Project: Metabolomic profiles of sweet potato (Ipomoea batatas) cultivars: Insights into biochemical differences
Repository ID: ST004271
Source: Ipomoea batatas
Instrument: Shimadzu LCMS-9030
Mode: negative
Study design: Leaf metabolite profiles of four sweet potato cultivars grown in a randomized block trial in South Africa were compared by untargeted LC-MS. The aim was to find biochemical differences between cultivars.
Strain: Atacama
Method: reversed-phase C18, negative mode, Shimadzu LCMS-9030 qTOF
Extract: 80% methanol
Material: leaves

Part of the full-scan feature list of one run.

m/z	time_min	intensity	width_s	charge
596.8662	6.77	2.8e3	7	2
595.8365	6.77	2.8e3	5	-
595.9245	6.77	2.1e3	7	-
596.7761	6.77	1.5e3	11	-
598.0362	6.77	1.1e3	10	2
596.1987	6.77	2.8e3	7	-
595.8052	6.77	2.7e3	6	-
580.0474	6.77	2.3e3	2	-
595.0625	6.77	1.5e3	2	-
596.4021	6.77	1.3e3	2	-
597.9539	6.77	1.2e3	8	-
595.5056	6.77	1.0e3	5	-
596.8043	6.77	2.3e3	9	3
694.2089	6.77	1.7e3	8	-
580.8429	6.77	1.7e3	2	-
595.7143	6.77	1.6e3	8	1
597.5299	6.77	1.2e3	5	3
660.2652	6.78	1.6e3	33	-
515.7023	6.78	9.9e2	11	-
459.2313	6.78	9.6e2	6	-
597.0068	6.78	2.6e3	6	-
407.2211	6.78	2.5e3	9	-
463.2477	6.78	2.1e3	8	1
697.2175	6.78	1.8e3	9	-
596.3733	6.78	1.4e3	7	-
580.7521	6.78	1.1e3	4	-
595.6330	6.78	9.9e2	2	-
595.9826	6.79	1.2e3	6	-
598.1301	6.79	1.2e3	7	-
597.5646	6.79	1.1e3	9	-
579.0992	6.79	2.1e3	3	-
580.1139	6.79	2.1e3	2	-
699.2481	6.79	1.9e3	8	-
596.7443	6.79	1.8e3	11	-
595.8946	6.80	4.3e3	5	-
596.0577	6.80	2.4e3	8	-
597.1011	6.80	2.1e3	8	-
596.5443	6.80	1.7e3	4	-
596.6306	6.80	1.0e3	4	-
596.0252	6.80	3.2e3	2	-
869.3750	6.80	2.5e3	8	1
653.2492	6.80	2.1e3	7	1
595.5782	6.80	1.3e3	4	-
581.2059	6.80	1.2e3	5	-
434.1850	6.80	9.9e2	7	-
595.7340	6.80	1.6e3	6	-
538.3169	6.80	1.2e3	7	-
799.2515	6.80	9.8e2	8	-
579.8180	6.81	1.6e3	2	-
441.2534	6.81	1.4e3	9	-
579.4594	6.81	1.0e3	5	-
597.5976	6.81	1.0e3	7	-
596.2304	6.81	3.0e3	17	-
596.9180	6.81	2.9e3	5	-
595.7720	6.81	2.1e3	7	-
598.1026	6.81	1.2e3	8	-
596.4875	6.81	1.1e3	3	-
580.8085	6.81	1.0e3	7	-
348.2549	6.82	2.2e3	4	-
596.0029	6.82	2.2e3	2	-
580.1700	6.82	1.9e3	3	-
580.4328	6.82	1.1e3	4	-
749.3972	6.82	1.0e3	5	-
715.2522	6.82	2.9e3	8	-
731.2651	6.82	2.7e3	8	-
581.4398	6.82	1.7e3	1	-
597.2069	6.82	1.5e3	5	-
611.3199	6.82	1.4e3	3	-
579.7800	6.82	1.1e3	3	-
595.9684	6.82	9.8e2	4	-
421.2278	6.82	3.6e3	7	-
648.2738	6.82	2.8e3	10	-
515.3235	6.82	2.5e3	4	1
595.0933	6.82	1.8e3	2	-
615.2480	6.82	1.7e3	4	1
408.2772	6.82	1.3e3	5	-
580.8931	6.82	1.2e3	7	-
596.9496	6.83	2.4e3	7	-
580.1922	6.83	2.0e3	3	-
598.0060	6.83	1.2e3	10	-
693.4519	6.83	9.8e2	13	-
567.2866	6.83	2.4e3	7	-
613.3009	6.83	2.1e3	4	-
665.2827	6.83	1.7e3	9	-
136.8915	6.83	1.7e3	10	-
134.8943	6.84	3.7e3	11	-
580.1333	6.84	2.9e3	3	-
577.3361	6.84	1.7e3	8	-
572.2979	6.84	1.6e3	3	1
579.6928	6.84	1.2e3	2	-
581.1136	6.84	1.1e3	2	-
604.2356	6.84	2.5e3	5	1
580.0800	6.84	1.4e3	2	-
578.3205	6.84	1.2e3	1	-
531.3086	6.84	9.7e2	3	-
439.2474	6.85	2.4e3	5	-
583.2890	6.85	1.7e3	10	-
580.9810	6.85	1.5e3	1	-
612.2546	6.85	1.4e3	3	-
422.2311	6.85	1.0e3	7	-
